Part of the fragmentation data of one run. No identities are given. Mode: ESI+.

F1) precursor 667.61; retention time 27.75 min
m/z 337.3798,"11" 368.3389,"11" 492.3796,"11" 507.0533,"12" 521.1599,"12" 527.2543,"12" 557.3334,"9" 590.3076,"12" 623.2764,"9" 624.3202,"29" 625.9957,"14" 631.6619,"16" 649.2639,"100" 650.2272,"33".

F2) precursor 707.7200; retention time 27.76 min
m/z 360.1100,"11" 411.1280,"10" 431.1589,"11" 469.3073,"13" 561.4474,"19" 579.1238,"20" 619.5911,"20" 627.0748,"14" 662.0653,"22" 663.3358,"14" 664.2960,"16" 670.7226,"11" 689.3774,"100" 690.4209,"19".

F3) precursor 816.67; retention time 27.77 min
m/z 414.3213,"16" 451.2060,"18" 482.9925,"19" 565.4874,"19" 578.4449,"13" 654.4765,"14" 663.2584,"14" 758.4729,"100" 770.1541,"32" 772.4365,"13" 773.9922,"23" 775.7210,"17" 797.9645,"39" 798.5357,"13".

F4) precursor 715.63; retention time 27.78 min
m/z 341.1041,"15" 377.3110,"12" 389.1133,"14" 405.1372,"16" 613.3362,"23" 627.5219,"18" 668.6693,"12" 670.0333,"19" 671.4573,"19" 672.1929,"24" 679.5267,"12" 692.6176,"13" 697.4050,"100" 698.1663,"23".

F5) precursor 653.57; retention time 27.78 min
m/z 283.1930,"36" 327.1483,"21" 331.0941,"20" 355.2712,"21" 383.3278,"100" 401.3016,"27" 491.3855,"22" 493.2943,"30" 593.3059,"24" 594.1984,"27" 607.1176,"20" 608.9826,"39" 635.3309,"94" 636.1300,"52".

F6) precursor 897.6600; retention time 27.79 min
m/z 493.0678,"47" 540.0919,"50" 551.0748,"58" 565.2726,"54" 675.5208,"71" 681.1373,"56" 727.5132,"61" 737.5503,"82" 744.7818,"51" 799.4250,"52" 850.9476,"79" 853.2497,"74" 869.2634,"100" 879.4393,"76".

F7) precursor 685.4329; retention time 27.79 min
m/z 389.9190,"14" 395.1690,"11" 557.4121,"17" 615.2216,"17" 626.7438,"16" 627.2832,"12" 639.2712,"26" 640.2751,"11" 641.3530,"32" 657.4618,"13" 666.3966,"17" 667.2436,"100" 668.1270,"40" 685.4270,"56".

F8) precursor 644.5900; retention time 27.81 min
m/z 319.2837,"9" 403.1487,"10" 413.1468,"8" 441.3221,"8" 503.9477,"9" 584.1977,"20" 585.4511,"18" 598.3553,"9" 600.4625,"13" 601.4462,"22" 616.4844,"10" 617.3362,"11" 626.2420,"100" 627.2084,"62".

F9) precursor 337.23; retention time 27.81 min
m/z 265.9882,"9" 277.0962,"11" 278.0818,"12" 291.0634,"11" 292.1264,"16" 293.0421,"22" 294.1824,"13" 295.1761,"12" 296.0655,"12" 301.2483,"8" 309.1005,"22" 310.0793,"11" 319.0430,"100" 320.1794,"26".

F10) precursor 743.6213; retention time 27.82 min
m/z 394.9391,"19" 415.3381,"14" 420.0231,"23" 506.3186,"19" 550.1929,"15" 672.7207,"14" 683.3693,"20" 684.4653,"14" 698.6697,"31" 708.5469,"15" 716.6443,"33" 726.3570,"100" 727.3397,"66" 728.2689,"23".

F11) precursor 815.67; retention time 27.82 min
m/z 434.4936,"6" 479.1355,"11" 495.4126,"6" 517.2772,"6" 699.1471,"7" 725.5361,"17" 729.1954,"7" 757.4164,"100" 759.5996,"7" 773.3508,"19" 774.8488,"17" 779.2330,"8" 797.0995,"47" 797.8365,"14".

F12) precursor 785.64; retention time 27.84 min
m/z 315.0812,"21" 483.3408,"20" 489.1414,"38" 659.0831,"27" 682.8362,"36" 683.3686,"74" 722.8029,"19" 723.6277,"27" 725.5629,"53" 727.5713,"20" 741.3361,"31" 743.5051,"83" 767.3940,"100" 770.3607,"20".

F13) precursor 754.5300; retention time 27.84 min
m/z 571.4454,"16" 675.2607,"4" 695.3285,"100" 695.8657,"6" 736.2194,"14".

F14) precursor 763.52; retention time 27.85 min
m/z 356.1519,"21" 391.1703,"25" 412.8468,"21" 427.2217,"30" 474.7613,"24" 501.3799,"21" 562.2753,"21" 702.4542,"28" 703.1776,"34" 716.8029,"26" 719.4786,"55" 745.3920,"98" 746.1931,"44" 763.5090,"100".

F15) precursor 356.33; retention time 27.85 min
m/z 210.0060,"4" 296.1584,"11" 297.0673,"12" 312.1775,"9" 313.2057,"18" 314.2587,"92" 315.1903,"100" 320.1631,"5" 328.1437,"10" 329.2896,"4" 332.0050,"23" 333.1067,"25" 338.1528,"40" 339.2076,"26".

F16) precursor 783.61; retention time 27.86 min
m/z 389.1909,"17" 415.2767,"19" 435.1926,"16" 450.2004,"20" 459.8154,"18" 509.0876,"29" 547.0352,"22" 689.1937,"17" 721.4910,"17" 739.3867,"26" 751.3602,"25" 755.6882,"19" 765.2236,"100" 765.7864,"20".

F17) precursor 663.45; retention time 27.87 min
m/z 550.6063,"4" 551.2398,"44" 603.3497,"5" 607.1771,"100" 607.6867,"5" 645.3824,"13" 646.2141,"4".

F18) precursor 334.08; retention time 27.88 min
m/z 272.0758,"12" 274.0385,"11" 274.9345,"11" 276.0946,"10" 288.1395,"29" 289.1424,"17" 290.1859,"26" 292.1572,"9" 298.0763,"11" 305.2383,"10" 306.1696,"26" 315.2019,"36" 316.0829,"100" 317.1084,"27".

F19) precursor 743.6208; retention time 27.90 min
m/z 405.3359,"10" 423.0099,"10" 468.2388,"10" 489.0793,"14" 583.1862,"10" 615.3862,"10" 661.1672,"7" 684.4615,"7" 697.2371,"10" 699.3771,"28" 707.2555,"14" 716.4120,"8" 725.4067,"100" 726.2863,"17".

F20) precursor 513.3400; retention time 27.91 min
m/z 441.2432,"12" 445.1953,"11" 454.3528,"11" 455.2202,"15" 466.9722,"12" 467.6705,"12" 469.2694,"53" 470.1431,"17" 471.2272,"13" 477.0644,"17" 485.1699,"17" 486.0457,"13" 495.1859,"100" 496.1131,"41".

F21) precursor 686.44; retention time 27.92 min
m/z 486.2369,"30" 540.2161,"18" 574.4727,"17" 614.6107,"21" 628.3409,"22" 635.8572,"27" 641.2493,"42" 643.3644,"49" 650.3391,"26" 657.3392,"21" 658.2804,"18" 667.4761,"62" 668.3751,"100" 669.2353,"28".

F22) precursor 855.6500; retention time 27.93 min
m/z 405.3036,"35" 457.1309,"31" 467.3168,"32" 476.7079,"38" 491.3462,"51" 502.1664,"28" 508.4623,"29" 574.9805,"39" 591.4012,"50" 709.0234,"52" 793.4450,"38" 819.1985,"44" 837.1164,"100" 837.9191,"48".

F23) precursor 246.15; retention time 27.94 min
m/z 175.9932,"14" 186.1471,"17" 187.0647,"23" 188.1321,"20" 201.0446,"21" 202.1629,"25" 204.1416,"42" 205.2120,"13" 215.0969,"42" 216.1498,"13" 218.0485,"46" 228.0947,"100" 229.0017,"35" 230.9980,"22".

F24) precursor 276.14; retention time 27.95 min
m/z 189.9942,"8" 202.1763,"8" 216.0893,"17" 217.1014,"14" 218.1569,"9" 230.1024,"19" 231.0785,"11" 232.1442,"19" 233.1284,"7" 234.0695,"16" 244.1673,"10" 248.0791,"23" 258.0860,"100" 259.1126,"16".

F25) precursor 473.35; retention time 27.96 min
m/z 411.1892,"4" 412.1749,"5" 413.2336,"93" 414.1369,"6" 427.2731,"7" 428.1333,"5" 429.2845,"17" 430.3953,"22" 431.3254,"100" 446.2388,"7" 454.2938,"4" 455.1242,"34" 456.1940,"22".

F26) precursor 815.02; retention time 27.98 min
m/z 423.1732,"29" 460.1932,"26" 484.1748,"30" 509.2456,"37" 579.1691,"20" 634.2429,"28" 674.8514,"24" 680.9435,"25" 754.3609,"31" 756.4363,"51" 768.8836,"19" 777.8522,"27" 796.3217,"100" 797.0457,"21".

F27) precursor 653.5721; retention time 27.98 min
m/z 369.0957,"13" 383.3530,"37" 441.5042,"15" 508.0054,"13" 508.7287,"17" 582.2489,"15" 595.3247,"14" 596.3188,"26" 610.4395,"22" 611.2533,"14" 618.1824,"23" 635.7116,"16" 636.3101,"100" 637.2284,"34".

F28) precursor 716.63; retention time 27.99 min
m/z 253.0060,"26" 330.2043,"24" 342.1808,"49" 362.2997,"26" 372.1455,"30" 420.2538,"44" 454.5581,"27" 555.2809,"29" 575.5586,"100" 671.1630,"61" 680.3264,"26" 684.8444,"28" 698.2698,"85" 699.2436,"63".

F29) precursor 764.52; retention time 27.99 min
m/z 292.9027,"59" 352.0817,"26" 385.2375,"25" 392.2172,"24" 398.4417,"28" 414.3994,"24" 517.1578,"31" 588.7096,"28" 684.9164,"26" 728.6402,"49" 737.3505,"26" 746.2535,"100" 747.2565,"40" 755.0507,"27".

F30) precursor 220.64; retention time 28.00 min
m/z 162.0972,"17" 163.1360,"14" 174.9766,"15" 176.0488,"20" 177.0183,"36" 178.0998,"27" 179.0129,"32" 190.9951,"16" 192.0262,"21" 193.0226,"20" 202.1055,"85" 203.0730,"100" 204.1690,"48" 205.1562,"16".

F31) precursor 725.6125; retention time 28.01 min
m/z 362.0005,"15" 362.6666,"13" 378.1040,"14" 430.9301,"43" 432.0544,"100" 445.2369,"20" 472.6571,"20" 517.9763,"14" 679.9176,"19" 682.9304,"36" 708.0358,"64" 708.6204,"31" 709.2009,"44" 717.9974,"14".

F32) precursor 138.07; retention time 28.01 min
m/z 55.9209,"8" 93.0143,"5" 95.9195,"26" 96.8593,"100" 109.0662,"4" 109.9282,"37" 111.0709,"17" 119.9484,"15" 120.9759,"26".

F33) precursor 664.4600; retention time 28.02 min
m/z 496.1410,"6" 551.2200,"20" 552.1736,"38" 607.1576,"24" 608.2231,"100" 620.4111,"5" 646.3582,"6" 647.1725,"7".

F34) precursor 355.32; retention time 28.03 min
m/z 295.2124,"9" 296.2039,"5" 313.1600,"100" 314.1918,"56" 331.1025,"27" 332.0737,"12" 337.1192,"4".

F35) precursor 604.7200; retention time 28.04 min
m/z 399.0956,"17" 404.3391,"15" 416.3108,"17" 435.4954,"22" 543.3365,"28" 545.2169,"15" 546.4813,"13" 560.4355,"24" 561.2340,"18" 569.3882,"13" 576.3016,"22" 577.4993,"15" 586.1242,"95" 587.2733,"100".

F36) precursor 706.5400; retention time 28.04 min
m/z 315.2229,"20" 321.0873,"20" 382.0691,"23" 400.1444,"26" 405.1023,"39" 423.3939,"19" 592.5668,"20" 647.1859,"56" 660.5913,"51" 661.3513,"19" 662.9595,"39" 678.5118,"19" 688.1872,"100" 689.2819,"100".

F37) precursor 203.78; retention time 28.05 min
m/z 125.9466,"49" 133.9090,"17" 158.0686,"19" 160.1073,"26" 161.0327,"38" 162.1623,"48" 163.1222,"40" 167.9961,"23" 175.0868,"70" 176.0510,"42" 185.0384,"37" 185.9708,"100" 187.0837,"47" 188.0205,"31".

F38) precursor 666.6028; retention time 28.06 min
m/z 421.3633,"26" 539.3311,"32" 564.8499,"33" 602.3791,"42" 603.1827,"44" 609.5488,"36" 610.3593,"65" 620.1069,"33" 622.1636,"43" 623.5208,"49" 630.3130,"40" 642.8917,"30" 648.2629,"100" 649.2825,"72".

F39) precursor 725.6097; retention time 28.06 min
m/z 363.2464,"8" 410.2972,"9" 430.9650,"100" 445.2400,"7" 447.1537,"10" 449.3230,"15" 472.1564,"9" 473.3279,"11" 509.3263,"8" 606.2681,"10" 681.2341,"19" 683.2581,"17" 707.2985,"47" 707.8589,"9".

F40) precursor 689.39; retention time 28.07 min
m/z 301.1831,"39" 368.9498,"37" 436.9685,"38" 574.3701,"40" 583.4648,"49" 594.3378,"50" 629.4771,"33" 642.9713,"36" 643.5895,"65" 645.3115,"82" 652.9429,"36" 653.4468,"69" 670.5170,"95" 671.2386,"100".

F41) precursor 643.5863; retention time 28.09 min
m/z 365.1623,"10" 505.0193,"10" 515.1320,"9" 569.1625,"11" 575.4434,"17" 581.4587,"9" 599.1951,"22" 600.3259,"10" 601.2284,"10" 607.1938,"17" 622.7638,"9" 625.2553,"100" 626.3250,"18" 643.5790,"25".

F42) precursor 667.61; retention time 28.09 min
m/z 507.2813,"25" 540.0897,"21" 595.2573,"21" 599.2054,"21" 605.4526,"21" 606.2464,"25" 608.3995,"31" 610.4800,"44" 621.1969,"29" 623.2091,"41" 639.3110,"21" 640.2797,"30" 649.2057,"100" 650.3696,"37".

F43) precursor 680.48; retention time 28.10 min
m/z 319.2869,"12" 342.0282,"11" 477.3636,"11" 551.2471,"10" 597.3289,"15" 633.8000,"12" 635.3307,"11" 636.3548,"31" 637.2980,"26" 644.2899,"14" 651.9969,"14" 662.2490,"100" 663.2819,"35" 664.1545,"13".

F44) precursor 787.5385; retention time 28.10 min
m/z 367.2558,"13" 379.2793,"25" 381.2729,"18" 421.4179,"14" 427.9757,"13" 449.2960,"19" 456.9700,"17" 664.2978,"100" 684.9893,"28" 705.9234,"16" 739.2908,"16" 742.9977,"43" 768.9163,"31" 769.6187,"42".

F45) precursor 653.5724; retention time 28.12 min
m/z 191.0096,"27" 345.0078,"16" 355.2298,"14" 383.2967,"96" 389.2094,"18" 509.1507,"16" 593.5364,"23" 595.3276,"16" 607.0640,"25" 609.4072,"34" 610.2695,"24" 617.1603,"25" 635.2086,"100" 636.2791,"78".

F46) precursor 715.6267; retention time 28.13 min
m/z 364.0004,"21" 377.2696,"22" 399.1247,"24" 464.2895,"35" 487.2610,"25" 602.3878,"27" 607.0306,"24" 652.0086,"35" 671.1839,"35" 671.7458,"30" 672.4091,"18" 687.4293,"31" 697.3826,"100" 697.9786,"42".

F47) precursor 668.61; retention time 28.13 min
m/z 429.3903,"16" 494.3492,"13" 498.4786,"20" 596.2224,"12" 600.1446,"12" 607.4043,"29" 611.2488,"18" 624.4529,"28" 625.2305,"28" 627.2089,"16" 637.5129,"13" 639.3781,"13" 650.1677,"69" 651.1504,"100".

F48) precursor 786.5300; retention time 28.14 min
m/z 374.0457,"5" 379.1550,"4" 419.2934,"6" 437.2086,"6" 607.1278,"17" 663.2982,"100" 664.1051,"5" 667.5453,"7" 680.6804,"10" 684.4045,"5" 699.5297,"4" 728.3708,"11" 744.1716,"6" 768.2560,"32".

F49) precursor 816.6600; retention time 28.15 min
m/z 256.2709,"17" 383.4599,"18" 452.1831,"28" 461.5066,"20" 467.3376,"20" 688.3070,"22" 726.3256,"30" 755.4664,"18" 758.4081,"100" 769.9148,"19" 772.2779,"31" 774.5037,"23" 780.2793,"23" 798.4170,"63".

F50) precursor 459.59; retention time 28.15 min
m/z 381.2956,"8" 397.3197,"13" 398.3354,"10" 399.1954,"12" 400.3064,"10" 413.1331,"14" 414.1351,"11" 415.2232,"36" 416.1802,"20" 423.2492,"14" 431.1747,"17" 441.2311,"100" 442.2348,"69" 443.2244,"8".

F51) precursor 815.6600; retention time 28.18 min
m/z 327.3380,"11" 425.0800,"15" 507.1524,"11" 509.2883,"15" 513.2545,"20" 548.5259,"14" 561.2642,"17" 731.9061,"16" 757.2943,"100" 769.8564,"12" 773.4838,"19" 774.9540,"17" 797.3653,"81" 799.0975,"12".

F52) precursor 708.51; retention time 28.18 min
m/z 607.1804,"17" 663.3221,"100" 690.2792,"8".

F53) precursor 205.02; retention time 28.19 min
m/z 122.0982,"12" 133.9482,"16" 145.9941,"13" 149.0245,"11" 161.1187,"14" 162.0618,"30" 163.0590,"71" 163.9587,"100" 175.0804,"14" 176.0027,"38" 177.0611,"41" 186.1938,"15" 186.9797,"92" 187.9902,"46".

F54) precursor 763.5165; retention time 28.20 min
m/z 371.3118,"26" 433.1764,"34" 443.4027,"22" 517.3181,"32" 647.5954,"28" 664.2109,"25" 703.4806,"56" 717.0862,"27" 726.8079,"38" 731.2734,"22" 733.3209,"24" 745.1871,"100" 745.9432,"54" 753.9960,"26".

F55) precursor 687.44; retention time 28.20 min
m/z 412.0219,"31" 485.0511,"20" 525.2487,"35" 537.5118,"28" 585.6027,"21" 618.4767,"20" 626.9539,"36" 641.1339,"35" 642.3414,"22" 644.1768,"23" 650.8600,"37" 668.5183,"61" 669.3290,"100" 670.2704,"29".

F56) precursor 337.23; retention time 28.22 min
m/z 277.0939,"18" 278.0875,"13" 278.9818,"13" 291.1573,"18" 293.2018,"20" 294.1282,"12" 295.1537,"17" 296.1436,"13" 301.0854,"15" 305.1558,"12" 309.0522,"22" 310.1223,"14" 319.1872,"100" 320.1047,"47".

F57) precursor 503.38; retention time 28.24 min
m/z 193.1093,"15" 430.3342,"9" 441.2889,"9" 443.2466,"11" 444.2039,"13" 445.0731,"10" 457.1881,"10" 459.2497,"42" 460.2143,"14" 461.2408,"9" 475.3527,"12" 485.1953,"100" 486.2025,"36" 487.1704,"52".

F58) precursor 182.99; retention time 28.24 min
m/z 139.0425,"4" 140.9898,"9" 141.8650,"100" 165.0792,"15".

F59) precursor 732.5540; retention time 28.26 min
m/z 362.4282,"24" 476.3689,"16" 482.1311,"15" 497.2916,"17" 509.5943,"21" 634.6620,"17" 664.2586,"29" 670.7179,"14" 686.7145,"20" 696.3033,"28" 704.1160,"17" 713.3319,"20" 714.3145,"100" 715.1825,"20".

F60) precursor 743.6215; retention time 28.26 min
m/z 425.1077,"11" 453.3470,"8" 516.3557,"7" 639.4730,"8" 661.6937,"8" 675.0903,"9" 684.2546,"11" 685.5005,"11" 699.3607,"11" 705.2516,"7" 707.3943,"8" 725.2988,"100" 726.2587,"7" 734.0909,"7".

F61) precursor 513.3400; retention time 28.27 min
m/z 451.1338,"11" 453.2261,"13" 454.2839,"9" 466.9557,"8" 468.2381,"16" 469.1286,"55" 470.2184,"15" 472.2673,"11" 477.3848,"10" 478.0051,"9" 485.1288,"10" 486.2067,"14" 495.1774,"100" 496.2338,"42".

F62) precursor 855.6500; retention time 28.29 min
m/z 393.1716,"64" 411.0563,"54" 413.3169,"49" 413.9410,"77" 429.0574,"50" 477.1241,"51" 493.3149,"62" 543.0752,"75" 550.9747,"100" 599.4721,"58" 627.2960,"51" 664.3881,"50" 837.4642,"71" 838.1765,"91".

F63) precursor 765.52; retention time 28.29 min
m/z 283.1789,"22" 388.9883,"57" 391.1296,"26" 427.1642,"32" 465.1343,"22" 482.5060,"26" 500.4305,"53" 637.2560,"27" 638.1035,"31" 703.4438,"41" 721.9471,"37" 729.3163,"45" 747.1649,"100" 747.6655,"27".

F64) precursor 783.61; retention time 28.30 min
m/z 432.2036,"25" 449.2242,"19" 475.5396,"36" 511.0862,"46" 581.0068,"21" 609.6456,"22" 616.6631,"20" 691.3668,"24" 721.1067,"19" 723.2426,"21" 736.9650,"20" 747.1119,"41" 765.0001,"45" 765.5172,"100".

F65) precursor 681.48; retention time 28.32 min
m/z 320.0143,"20" 409.2723,"21" 545.0970,"22" 600.7781,"16" 619.2443,"23" 621.3529,"16" 622.3530,"31" 636.4493,"17" 637.2936,"60" 645.2939,"16" 646.4705,"15" 653.1475,"18" 663.3712,"100" 664.2656,"91".

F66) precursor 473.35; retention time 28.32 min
m/z 411.1427,"7" 412.2267,"6" 413.3186,"100" 414.1357,"6" 427.2176,"8" 428.1665,"6" 429.1800,"20" 430.2795,"6" 431.2150,"98" 437.0532,"5" 445.2522,"10" 454.2576,"6" 455.2044,"49" 456.0919,"29".

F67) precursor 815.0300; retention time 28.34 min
m/z 349.0754,"44" 444.8920,"34" 559.3452,"30" 669.1984,"65" 686.3727,"34" 729.3799,"100" 753.3136,"40" 754.1330,"43" 755.6761,"44" 756.4727,"40" 768.9664,"64" 778.5916,"54" 786.0008,"32" 796.5396,"71".

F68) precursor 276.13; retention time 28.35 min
m/z 202.9831,"7" 216.1220,"12" 217.0568,"14" 218.0404,"10" 220.1962,"8" 230.1334,"20" 230.9969,"9" 232.1236,"20" 233.0796,"9" 234.1849,"13" 248.1568,"20" 257.0813,"8" 258.0919,"100" 259.0681,"14".

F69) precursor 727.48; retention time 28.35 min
m/z 431.0401,"47" 432.0404,"64" 433.0400,"64" 449.2673,"25" 473.3849,"13" 474.1940,"13" 669.1461,"10" 682.5509,"15" 684.1329,"18" 691.2520,"10" 708.5712,"15" 709.0898,"19" 709.6058,"18" 727.4843,"100".

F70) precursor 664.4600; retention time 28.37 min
m/z 496.2537,"4" 551.2863,"24" 552.1723,"39" 607.1878,"68" 607.7568,"11" 608.2894,"100".

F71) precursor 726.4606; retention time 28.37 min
m/z 431.0234,"100" 432.0411,"21" 449.2650,"4" 450.1357,"6" 462.2391,"4" 473.4950,"8" 588.1731,"4" 653.7253,"5" 683.5940,"8" 684.3834,"4" 701.2218,"5" 707.8269,"12" 708.3995,"14" 726.4711,"64".

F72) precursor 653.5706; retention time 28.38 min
m/z 356.9300,"21" 379.0985,"23" 383.3433,"67" 384.2287,"30" 389.2337,"23" 508.2291,"26" 524.1388,"24" 593.2953,"43" 610.1179,"40" 611.4002,"30" 618.5389,"28" 627.2155,"22" 636.3870,"100" 637.2460,"51".

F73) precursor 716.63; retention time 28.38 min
m/z 357.0208,"23" 358.2159,"35" 373.2124,"25" 376.4331,"30" 413.1894,"36" 423.3555,"29" 570.2782,"25" 575.3816,"59" 596.4009,"41" 658.7286,"55" 672.2424,"70" 698.2206,"100" 698.7654,"41" 699.5125,"43".

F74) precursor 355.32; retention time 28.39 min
m/z 295.1577,"8" 296.2091,"6" 313.1770,"100" 314.1066,"72" 331.0407,"25" 331.9416,"22" 337.1208,"6".

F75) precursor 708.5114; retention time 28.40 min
m/z 608.3539,"11" 663.2381,"5" 664.3353,"100" 691.1185,"5".

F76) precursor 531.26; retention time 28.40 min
m/z 363.1196,"5" 385.0572,"7" 411.2982,"100" 412.2076,"29" 413.1741,"6" 427.2232,"6" 451.1981,"40" 471.4998,"6" 486.3709,"5" 487.2269,"13" 488.0097,"10" 512.3969,"17" 513.2241,"37" 514.2582,"16".

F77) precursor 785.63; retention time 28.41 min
m/z 461.1227,"19" 489.3995,"23" 502.8844,"20" 600.4382,"24" 639.3913,"28" 640.7032,"19" 665.6186,"19" 683.2996,"80" 727.2549,"21" 727.8069,"20" 740.6835,"22" 743.5900,"100" 766.5076,"19" 767.2462,"58".

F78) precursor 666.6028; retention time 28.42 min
m/z 521.4225,"9" 533.3201,"10" 553.1580,"19" 553.8564,"10" 554.4863,"9" 602.2908,"10" 608.5355,"14" 609.0885,"14" 610.1103,"100" 622.2807,"9" 623.2216,"30" 638.3035,"12" 648.2670,"35" 649.4464,"10".

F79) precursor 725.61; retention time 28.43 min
m/z 431.1267,"100" 445.2279,"9" 447.0523,"6" 449.2503,"10" 472.2571,"9" 473.3880,"7" 564.4697,"6" 667.2892,"13" 679.2238,"12" 681.6081,"7" 682.2062,"7" 683.2047,"14" 707.2773,"38" 707.9374,"13".

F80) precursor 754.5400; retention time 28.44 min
m/z 453.1511,"5" 571.4074,"14" 686.4398,"7" 695.2957,"100" 718.2698,"5" 736.4027,"20" 737.2200,"7".

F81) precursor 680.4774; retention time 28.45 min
m/z 367.2942,"20" 490.4251,"20" 504.1489,"19" 506.8349,"18" 534.3665,"20" 601.3041,"31" 621.5440,"40" 624.2947,"23" 636.2385,"25" 637.2935,"26" 638.3643,"24" 662.2682,"100" 663.1530,"65" 680.4687,"63".

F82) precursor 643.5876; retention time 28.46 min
m/z 443.0479,"14" 475.0206,"10" 555.0317,"9" 575.6686,"12" 579.0028,"11" 581.2209,"19" 597.2000,"11" 600.4337,"11" 607.1291,"18" 608.3580,"9" 616.1878,"10" 625.2655,"100" 626.1799,"39" 634.8229,"13".

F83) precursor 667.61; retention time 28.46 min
m/z 317.2311,"22" 361.2113,"25" 416.2041,"23" 493.1675,"22" 591.5557,"20" 599.3065,"39" 603.3443,"27" 610.1874,"19" 623.2157,"58" 626.6292,"23" 631.3350,"27" 648.8215,"23" 649.5884,"100" 650.4011,"48".

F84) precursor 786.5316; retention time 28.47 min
m/z 439.3808,"8" 607.2883,"7" 608.1039,"19" 625.4788,"5" 663.2172,"22" 664.2736,"100" 691.5362,"7" 699.4196,"6" 713.2230,"7" 727.1385,"5" 743.4998,"8" 768.8048,"10" 769.4437,"17" 770.1547,"13".

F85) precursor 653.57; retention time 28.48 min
m/z 319.3178,"3" 331.2054,"3" 369.1715,"5" 383.3913,"16" 389.2991,"4" 401.1780,"5" 403.1058,"3" 473.4417,"3" 594.7803,"4" 607.1099,"4" 609.2254,"9" 635.3422,"17" 636.0107,"4" 653.5656,"100".

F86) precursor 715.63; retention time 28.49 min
m/z 298.0783,"30" 443.1631,"30" 487.4576,"25" 508.3962,"28" 512.1796,"25" 594.6238,"28" 643.3758,"28" 669.0120,"28" 671.3099,"58" 672.2974,"28" 687.4541,"29" 696.9760,"100" 697.6046,"40" 698.5419,"36".

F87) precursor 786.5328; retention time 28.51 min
m/z 607.4268,"12" 663.2318,"100" 663.7906,"6" 683.9713,"7" 786.5374,"4".

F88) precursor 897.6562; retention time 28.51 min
m/z 381.1669,"40" 468.9717,"37" 487.0915,"75" 497.3380,"67" 527.4850,"39" 577.3261,"33" 625.4248,"44" 653.9821,"38" 669.4312,"52" 808.7722,"50" 816.9269,"45" 825.0888,"34" 843.3798,"48" 879.3119,"100".

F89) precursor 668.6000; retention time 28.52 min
m/z 301.6931,"25" 389.3686,"21" 409.2118,"23" 541.2028,"28" 565.1758,"20" 596.2203,"33" 609.3240,"26" 611.5734,"30" 621.8806,"24" 623.5150,"54" 625.3171,"46" 640.4817,"31" 650.2812,"89" 651.4687,"100".

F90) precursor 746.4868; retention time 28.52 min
m/z 416.3647,"5" 607.3102,"4" 663.2787,"100" 687.7647,"5" 699.7150,"5" 703.4373,"5" 728.1871,"11" 728.7576,"11" 746.4911,"18".

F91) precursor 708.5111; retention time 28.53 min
m/z 607.2942,"12" 663.2850,"100".

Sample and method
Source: Spheciospongia vesparium
Mass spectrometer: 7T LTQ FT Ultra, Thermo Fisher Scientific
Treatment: inhalant reef water
Material: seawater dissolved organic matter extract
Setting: near-shore hard bottom reef
Method: reverse phase LC, positive ESI, FT-ICR
Project: MetaboLights MTBLS281 - GNPS Sponge exhalent seawater contains a unique chemical profile of dissolved organic matter
Tags: Coral reef sea water
Accession: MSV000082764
